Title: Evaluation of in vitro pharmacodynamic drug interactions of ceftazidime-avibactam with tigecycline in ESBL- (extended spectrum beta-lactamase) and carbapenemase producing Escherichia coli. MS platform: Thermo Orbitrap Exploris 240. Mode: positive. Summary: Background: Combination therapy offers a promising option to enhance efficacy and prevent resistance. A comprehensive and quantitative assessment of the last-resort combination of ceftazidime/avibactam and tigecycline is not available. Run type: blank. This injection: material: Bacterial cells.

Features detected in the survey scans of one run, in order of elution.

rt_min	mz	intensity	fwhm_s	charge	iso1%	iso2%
8.34	650.6777	8.5e4	5	-	-	-
8.34	836.6225	7.5e4	4	-	-	-
8.34	758.6061	7.5e4	6	-	-	-
8.34	142.9003	5.7e4	7	-	-	-
8.36	574.7023	4.0e5	6	-	-	-
8.36	694.6130	3.9e5	5	-	-	-
8.36	624.6289	3.8e5	6	-	-	-
8.36	642.6893	3.7e5	5	-	-	-
8.36	512.7061	3.4e5	6	-	-	-
8.36	454.7477	3.3e5	6	-	-	-
8.36	570.6645	3.3e5	6	-	-	-
8.36	692.6159	3.3e5	5	-	-	-
8.36	564.6734	3.2e5	6	-	-	-
8.36	558.6386	3.1e5	6	-	-	-
8.36	580.6932	2.9e5	6	-	-	-
8.36	628.6231	2.8e5	6	-	-	-
8.36	682.5872	2.8e5	6	-	-	-
8.36	696.6102	2.8e5	6	-	-	-
8.36	752.5717	2.7e5	6	-	-	-
8.36	632.6605	2.5e5	6	-	-	-
8.36	648.6804	2.4e5	5	-	-	-
8.36	686.5815	2.2e5	6	-	-	-
8.36	754.5685	2.2e5	5	-	-	-
8.36	750.5744	2.2e5	6	-	-	-
8.36	742.5426	2.2e5	6	-	-	-
8.36	700.6477	2.1e5	5	-	-	-
8.36	268.8463	1.9e5	5	-	-	-
8.36	560.6357	1.9e5	6	-	-	-
8.36	820.5589	1.9e5	5	-	-	-
8.36	328.8019	1.8e5	6	-	-	-
8.36	810.5298	1.8e5	5	-	-	-
8.36	690.6188	1.8e5	6	-	-	-
8.36	622.6321	1.6e5	6	-	-	-
8.36	446.7159	1.4e5	6	-	-	-
8.36	260.8144	1.4e5	6	-	-	-
8.36	774.6263	1.4e5	6	-	-	-
8.36	315.0957	1.3e5	5	-	-	-
8.36	768.6352	1.3e5	6	-	-	-
8.36	732.5140	1.2e5	6	-	-	-
8.36	724.4822	1.1e5	6	-	-	-
